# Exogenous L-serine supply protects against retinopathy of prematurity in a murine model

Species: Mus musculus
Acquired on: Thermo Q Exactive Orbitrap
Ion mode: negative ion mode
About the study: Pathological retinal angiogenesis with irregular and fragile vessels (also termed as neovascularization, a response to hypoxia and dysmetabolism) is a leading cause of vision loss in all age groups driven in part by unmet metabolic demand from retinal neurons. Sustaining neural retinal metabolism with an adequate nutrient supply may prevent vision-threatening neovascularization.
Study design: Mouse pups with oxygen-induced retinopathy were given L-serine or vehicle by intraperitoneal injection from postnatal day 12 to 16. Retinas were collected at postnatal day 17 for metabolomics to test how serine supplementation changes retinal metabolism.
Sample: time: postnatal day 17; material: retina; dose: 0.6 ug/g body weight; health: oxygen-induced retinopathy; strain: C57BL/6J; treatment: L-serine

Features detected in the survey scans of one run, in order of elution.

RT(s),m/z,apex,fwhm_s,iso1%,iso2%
1117,118.0397,1.3e4,9,-,-
1117,92.0241,1.3e4,24,-,-
1118,94.9959,3.7e4,10,-,-
1118,172.9971,2.2e4,9,-,-
1120,118.9168,4.8e4,49,-,-
1122,226.9491,1.2e4,203,-,-
1124,197.9017,1.8e4,77,-,-
1125,94.9961,3.7e4,9,-,-
1125,172.9976,2.1e4,23,-,-
1125,154.9808,1.1e4,24,-,-
1126,176.9277,1.6e4,139,-,-
1128,94.9627,3.4e4,12,-,-
1128,147.0283,2.1e4,38,-,-
1130,318.8567,7.8e4,12,-,-
1130,235.9522,2.1e4,141,-,-
1130,340.8386,1.3e4,12,-,-
1132,94.9623,3.5e4,6,-,-
1140,172.9155,2.7e4,11,-,-
1140,116.9040,1.5e4,16,-,-
1143,94.9627,3.3e4,26,-,-
1143,120.0189,3.2e4,124,-,-
1143,313.9296,2.0e4,121,-,-
1144,156.9423,4.6e4,26,-,-
1147,238.8904,1.1e5,14,-,-
1147,194.9540,1.3e4,14,-,-
1148,85.9983,1.2e4,53,-,-
1154,273.8898,3.2e4,116,-,-
1154,176.8937,2.1e4,26,-,-
1155,114.9327,8.9e4,44,-,-
1155,196.9085,2.4e4,81,-,-
1155,177.9016,2.0e4,92,-,-
1155,116.9046,1.7e4,21,-,-
1155,194.8560,1.3e4,6,-,-
1157,118.9255,4.5e4,77,-,-
1159,94.9955,3.0e4,19,-,-
1161,116.9500,2.1e4,51,-,-
1161,194.9539,1.6e4,43,-,-
1162,238.8904,9.1e4,88,-,-
1163,236.9514,4.8e4,73,-,-
1163,176.8937,2.6e4,49,-,-
1165,99.9244,7.5e4,40,-,-
1165,172.9986,1.4e4,22,-,-
1166,192.9099,9.1e4,81,-,-
1166,196.9012,4.0e4,87,-,-
1169,116.9038,2.3e4,23,-,-
1169,194.8544,1.5e4,32,-,-
1170,196.9031,3.0e4,51,-,-
1172,168.9472,2.7e4,230,-,-
1173,273.8820,3.2e4,80,-,-
1173,143.9141,2.7e4,110,-,-
1173,350.8593,2.6e4,77,-,-
1173,274.8792,1.7e4,91,-,-
1174,147.0283,1.5e4,11,-,-
1176,118.9313,1.4e4,59,-,-
1180,228.9141,2.5e4,212,-,-
1184,96.9682,8.1e4,43,-,-
1184,156.9426,4.0e4,21,-,-
1184,94.9960,3.7e4,54,-,-
1187,99.9244,5.2e4,40,-,-
1188,150.9366,2.4e4,201,-,-
1188,190.9292,1.3e4,149,-,-
1191,147.0283,1.7e4,35,-,-
1195,194.9383,9.1e4,272,-,-
1196,156.9424,5.0e4,45,-,-
1196,172.9156,3.0e4,17,-,-
1199,94.9622,3.7e4,30,-,-
1202,172.9147,2.1e4,15,-,-
1207,208.9332,1.8e4,70,-,-
1207,268.9067,1.7e4,106,-,-
1207,218.9748,1.2e4,189,-,-
1209,188.9642,1.9e4,266,-,-
1210,294.8867,2.1e4,129,-,-
1210,334.9372,1.7e4,69,22,-
1212,311.9003,1.8e4,127,-,-
1212,136.9350,1.7e4,86,-,-
1212,116.9502,1.4e4,50,-,-
1213,293.8898,2.6e4,142,-,-
1213,304.9265,1.9e4,142,-,-
1213,312.8976,1.2e4,118,-,-
1214,94.9628,3.4e4,19,-,-
1214,172.9154,3.0e4,29,-,-
1214,172.9983,2.0e4,19,-,-
1214,370.8675,1.8e4,90,-,-
1220,147.0282,1.6e4,6,-,-
1221,156.9425,6.1e4,31,-,-
1221,210.9124,2.2e4,215,-,-
1221,172.9971,2.1e4,36,-,-
1225,122.0345,1.4e4,17,-,-
1227,94.9959,3.9e4,35,-,-
1227,305.0465,1.4e4,14,-,-
1228,96.9682,6.4e4,51,-,-
1230,94.9622,3.7e4,17,-,-
1230,154.9105,1.2e4,20,-,-
1232,156.9424,4.9e4,13,-,-
1235,94.9960,3.8e4,11,-,-
1237,94.9628,3.0e4,15,-,-
1238,398.8229,1.3e4,11,-,-
1241,172.9983,1.7e4,12,-,-
1242,172.9154,2.3e4,17,-,-
1246,234.9310,2.6e4,179,-,-
1249,94.9956,3.4e4,10,-,-
1249,120.0188,3.0e4,7,-,-
1253,156.9424,4.1e4,33,-,-
1256,212.8333,1.2e4,124,-,-
1257,172.9985,1.6e4,10,-,-
1257,176.9278,1.4e4,48,-,-
1259,216.9204,1.3e4,22,-,-
1263,94.9958,3.6e4,18,-,-
1263,262.9062,3.3e4,55,-,-
1266,145.0505,1.2e4,33,-,-
1268,172.9161,1.6e4,18,-,-
1270,222.9135,4.5e4,124,-,-
1270,94.9628,3.0e4,15,-,-
1270,137.0261,1.8e4,57,-,-
1273,94.9962,3.6e4,14,-,-
1273,196.9342,1.8e4,59,-,-
1273,166.9559,1.6e4,55,-,-
1273,216.9203,1.2e4,12,-,-
1275,96.9683,4.6e4,33,-,-
1277,268.9232,2.3e4,41,-,-
1278,156.9425,4.0e4,25,-,-
1278,122.9661,3.7e4,54,-,-
1278,156.9535,2.5e4,65,-,-
1278,148.9717,1.2e4,41,-,-
1281,94.9958,3.5e4,44,-,-
1281,159.0080,1.5e4,98,-,-
1282,228.9305,8.9e4,46,-,-
1282,134.9716,3.8e4,275,-,-
1282,294.9023,2.7e4,41,-,-
1282,300.9029,1.4e4,52,-,-
1282,184.9664,1.2e4,47,-,-
1284,188.9379,6.7e4,52,-,-
1284,334.8950,2.3e4,40,-,-
1284,328.8780,2.0e4,47,-,-
1289,350.8689,2.0e4,26,-,-
1290,244.9045,5.1e4,40,-,-
1290,120.0189,3.2e4,60,16,-
1290,310.8764,2.9e4,46,-,-
1290,278.8802,1.6e4,12,-,-
1290,344.8520,1.4e4,14,-,-
1292,204.9119,9.3e4,11,-,-
1292,178.9325,3.4e4,11,-,-
1292,366.8429,1.4e4,8,-,-
1292,172.9275,1.2e4,10,-,-
1293,326.8503,2.9e4,10,-,-
1293,238.8875,1.8e4,11,-,-
1293,210.9124,1.5e4,17,-,-
1293,254.8736,1.4e4,8,-,-
1295,94.9628,3.4e4,10,-,-
1297,270.8475,1.6e4,17,-,-
1300,496.7102,2.0e4,15,-,-
1300,430.7384,1.4e4,11,-,-
1302,512.6842,1.2e4,9,-,-
1303,374.7721,4.7e4,15,-,-
1303,116.9808,2.5e4,7,-,-
1303,254.8616,2.2e4,17,-,-
1303,376.7702,1.7e4,16,-,-
1303,96.9834,1.4e4,8,-,-
1303,204.9382,1.3e4,21,-,-
1303,117.9534,1.2e4,19,-,-
1305,172.9156,4.4e4,22,-,-
1305,183.9639,1.7e4,18,-,-
1306,162.9461,4.9e4,52,-,-
1306,130.9738,2.8e4,16,-,-
1306,260.9045,2.4e4,16,-,-
1307,336.8162,5.5e4,13,-,-
1307,294.8244,3.2e4,14,-,-
1307,74.9665,2.2e4,13,-,-
1307,338.8143,2.0e4,13,-,-
1307,240.8561,1.5e4,13,-,-
1307,210.8805,1.4e4,16,-,-
1307,212.9380,1.4e4,13,-,-
1307,150.9455,1.3e4,50,-,-
1309,320.8421,9.3e4,14,-,-
1309,414.7645,3.7e4,18,-,-
1309,156.9121,3.4e4,15,-,-
1309,298.8603,1.7e4,15,-,-
1310,480.7361,3.9e4,14,-,-
1310,322.8403,2.0e4,19,-,-
1310,482.7342,1.3e4,14,-,-
1312,420.7984,1.4e4,26,-,-
1313,398.7904,1.1e5,15,-,-
1313,278.8505,1.1e5,32,-,-
1313,400.7885,3.2e4,30,-,-
1313,282.8864,2.7e4,32,-,-
1313,82.9732,2.5e4,11,-,-
1313,216.9145,1.8e4,16,-,-
1313,692.6644,1.7e4,23,-,-
1313,442.7799,1.6e4,12,-,-
1315,123.9006,7.6e4,334,-,-
1315,156.9416,4.9e4,39,-,-
1315,238.8874,3.6e4,34,-,-
1315,586.7007,2.1e4,29,-,-
1315,404.8245,2.0e4,26,-,-
1315,125.8975,2.0e4,208,-,-
1315,202.9386,2.0e4,21,-,-
1315,520.7287,1.9e4,30,-,-
1315,172.9245,1.4e4,20,-,-
1315,127.8958,1.3e4,150,-,-
1317,384.8148,7.1e4,22,-,-
1317,179.9359,2.9e4,19,-,-
1317,367.8461,2.7e4,18,-,-
1317,548.7447,2.5e4,22,-,-
1317,198.8636,2.5e4,132,-,-
1317,220.8256,2.0e4,19,-,-
1317,278.8801,2.0e4,22,-,-
1317,172.9275,1.7e4,19,-,-
1317,78.3851,1.6e4,16,-,-
1317,449.7918,1.6e4,17,-,-
1317,88.4899,1.4e4,21,-,-
1317,368.8471,1.3e4,17,-,-
1317,115.5782,1.3e4,22,-,-
1317,240.8884,1.1e4,13,-,-
1318,162.9205,6.0e4,10,-,-
1318,204.8580,3.9e4,14,-,-
1318,244.8344,3.1e4,13,-,-
1318,122.9411,2.7e4,13,-,-
1318,228.8672,2.5e4,11,-,-
1318,610.7190,2.4e4,15,-,-
1318,218.9252,2.2e4,15,-,-
1318,178.8887,2.2e4,14,-,-
1318,188.8903,1.8e4,13,-,-
1318,78.3856,1.8e4,21,-,-
1318,221.9842,1.7e4,19,-,-
1318,138.9100,1.6e4,15,-,-
1318,184.9341,1.5e4,23,-,-
1318,458.8308,1.5e4,11,-,-
1318,387.8192,1.5e4,23,-,-
1318,344.8518,1.4e4,20,-,-
1318,119.0003,1.1e4,22,-,-
1320,355.8715,5.9e4,11,-,-
1320,375.8674,3.5e4,8,-,-
1320,222.9136,3.2e4,25,-,-
1320,180.9368,3.0e4,18,-,-
1320,222.9225,2.9e4,11,-,-
1320,180.9900,2.8e4,13,-,-
1320,556.7506,2.1e4,13,-,-
1320,244.9305,2.1e4,25,-,-
1320,750.7064,2.0e4,7,-,-
1320,353.9599,1.7e4,19,-,-
1320,477.8095,1.6e4,9,-,-
1320,546.8235,1.5e4,5,-,-
1320,157.3152,1.5e4,15,-,-
1320,629.2593,1.4e4,19,-,-
1320,228.9566,1.3e4,16,-,-
1320,115.5791,1.3e4,19,-,-
1320,69.9182,1.3e4,23,-,-
1320,190.9535,1.2e4,14,-,-
1321,440.8589,9.7e4,9,-,-
1321,363.8585,6.7e4,11,-,-
1321,578.7717,6.6e4,11,-,-
1321,424.8272,6.3e4,12,40,-
1321,134.9716,6.3e4,19,-,-
1321,109.0393,5.9e4,5,-,-
1321,371.8454,5.6e4,12,-,-
1321,562.7973,4.9e4,9,-,-
1321,131.0349,4.9e4,8,-,-
1321,132.0552,4.7e4,5,-,-
1321,145.0506,4.6e4,5,-,-
1321,145.9821,4.2e4,12,-,-
1321,500.8228,3.9e4,9,-,-
1321,82.9734,3.8e4,13,-,-
1321,506.8310,3.7e4,8,-,-
1321,383.8545,3.6e4,11,-,-
1321,121.0506,3.5e4,9,-,-
1321,122.0346,3.4e4,7,-,-
1321,408.8536,3.3e4,8,-,-
1321,148.0501,3.2e4,5,-,-
1321,766.6812,2.8e4,11,-,-
1321,161.9560,2.8e4,20,-,-
1321,286.8952,2.7e4,17,-,-
1321,262.9062,2.5e4,13,-,-
1321,118.0396,2.4e4,13,-,-
1321,347.8846,2.4e4,7,-,-
1321,136.0502,2.4e4,5,-,-
1321,91.0288,2.3e4,13,-,-
1321,157.0504,2.3e4,11,-,-
1321,134.0345,2.2e4,9,-,-
1321,426.8062,2.2e4,23,-,-
1321,217.8345,2.2e4,258,-,-
1321,485.7965,2.1e4,15,-,-
1321,100.0002,2.0e4,18,-,-
1321,782.6539,1.9e4,12,-,-
1321,130.0396,1.9e4,9,-,-
1321,84.7219,1.8e4,9,-,-
1321,186.0771,1.8e4,11,-,-
1321,88.4905,1.7e4,18,-,-
1321,110.0346,1.6e4,6,-,-
1321,196.9342,1.6e4,22,-,-
1321,133.0506,1.6e4,22,-,-
1321,134.0457,1.5e4,11,-,-
1321,612.7947,1.5e4,5,-,-
1321,250.9384,1.4e4,17,-,-
1321,328.8778,1.4e4,11,-,-
1321,150.0659,1.4e4,17,-,-
1321,81.0445,1.4e4,33,-,-
1321,888.6181,1.3e4,12,-,-
1321,152.9557,1.3e4,37,-,-
1321,279.6707,1.2e4,18,-,-
1321,684.3460,1.2e4,18,-,-
1321,202.9980,1.2e4,21,-,-
1322,312.9130,6.2e4,11,-,-
1322,644.7434,5.0e4,11,-,-
1322,516.7969,4.6e4,14,-,-
1322,628.7688,3.4e4,9,-,-
1322,379.8321,3.3e4,11,-,-
1322,158.9487,2.8e4,20,-,-
1322,410.8324,2.3e4,17,-,-
1322,367.8803,2.0e4,7,-,-
1322,302.8893,2.0e4,9,-,-
1322,78.3864,1.9e4,10,-,-
1322,394.8585,1.9e4,9,-,-
1322,872.6441,1.9e4,10,-,-
1322,316.8449,1.8e4,25,-,-
1322,506.7533,1.8e4,15,-,-
1322,176.9743,1.7e4,11,-,-
1322,575.0456,1.5e4,10,-,-
1322,221.9867,1.5e4,6,-,-
1322,69.9184,1.3e4,23,-,-
1322,100.6822,1.3e4,19,-,-
1324,300.8710,9.1e4,18,-,-
1324,159.0080,7.4e4,26,-,-
1324,594.7452,5.3e4,12,-,-
1324,570.7267,4.6e4,20,-,-
1324,532.7710,4.2e4,17,-,-
1324,660.7174,4.1e4,12,-,-
1324,120.0189,3.8e4,66,-,-
1324,141.9722,3.2e4,29,-,-
1324,391.8416,2.9e4,8,-,-
1324,306.8665,2.7e4,26,-,-
1324,676.6909,2.6e4,15,-,-
1324,440.8013,2.6e4,14,-,-
1324,372.8765,2.3e4,17,-,-
1324,84.7215,2.2e4,17,-,-
1324,161.9512,2.0e4,46,-,-
1324,572.7250,1.6e4,19,-,-
1324,69.9176,1.4e4,14,-,-
1324,356.9026,1.4e4,12,-,-
1325,504.7551,5.3e4,20,-,-
1325,204.9645,4.2e4,20,-,-
1325,490.7788,3.2e4,17,-,-
1325,266.9125,2.9e4,19,-,-
1325,388.8506,2.7e4,18,-,-
1325,162.9218,2.4e4,11,-,-
1325,178.9756,2.1e4,19,-,-
1325,101.0025,1.8e4,23,-,-
1325,290.8925,1.6e4,15,-,-
1325,96.9835,1.6e4,26,-,-
1325,244.8369,1.5e4,9,-,-
1325,462.3138,1.5e4,21,-,-
1325,277.8559,1.3e4,32,-,-
1325,100.6812,1.2e4,21,-,-
1326,184.9280,6.9e4,33,-,-
1326,450.7860,6.2e4,19,-,-
1326,196.9046,3.4e4,32,-,-
1326,466.7601,3.1e4,23,-,-
1326,196.9640,2.1e4,36,-,-
1326,220.9450,2.0e4,29,-,-
1326,139.9434,2.0e4,26,-,-
1326,302.8691,1.9e4,15,-,-
1326,183.9333,1.8e4,34,-,-
1326,84.0078,1.8e4,48,-,-
1326,188.9642,1.7e4,37,-,-
1326,138.9694,1.6e4,32,-,-
1326,140.9443,1.6e4,13,-,-
1326,264.8748,1.3e4,22,-,-
1326,488.8066,1.2e4,18,-,-
1326,194.9371,1.2e4,14,-,-
1327,204.8600,2.2e4,10,-,-
1327,220.8277,1.5e4,16,-,-
1327,178.8903,1.4e4,11,-,-
1328,92.0241,1.2e4,11,-,-
1330,292.8264,4.7e4,20,-,-
1330,224.8821,1.7e4,30,-,-
1330,298.8604,1.3e4,13,-,-
1331,82.9733,1.4e4,5,-,-
1332,116.9357,2.0e4,15,-,-
1332,237.8633,1.6e4,13,-,-
1334,210.8804,1.2e4,17,-,-
1335,336.8162,2.7e4,17,-,-
1335,116.9348,2.3e4,13,-,-
1335,374.7720,1.2e4,16,-,-
1336,294.8245,1.5e4,18,-,-
1337,116.9811,2.3e4,11,-,-
1339,204.9382,1.4e4,32,-,-
1340,245.0532,4.7e4,20,9,-
1340,172.9156,3.5e4,76,-,-
1342,185.0892,6.1e4,22,-,-
1342,229.0792,2.3e4,23,-,-
1342,230.0745,1.3e4,23,-,-
1342,181.0580,1.2e4,20,-,-
1343,201.0632,3.6e4,22,-,-
1343,174.9820,1.3e4,61,-,-
1343,267.0352,1.1e4,16,-,-
1347,246.0484,1.2e4,20,-,-
1354,178.0583,2.3e4,20,-,-
1354,194.0322,2.3e4,22,-,-
1355,211.0589,4.2e4,23,-,-
1355,195.0849,3.7e4,20,7,-
1357,205.0932,1.7e4,19,-,-
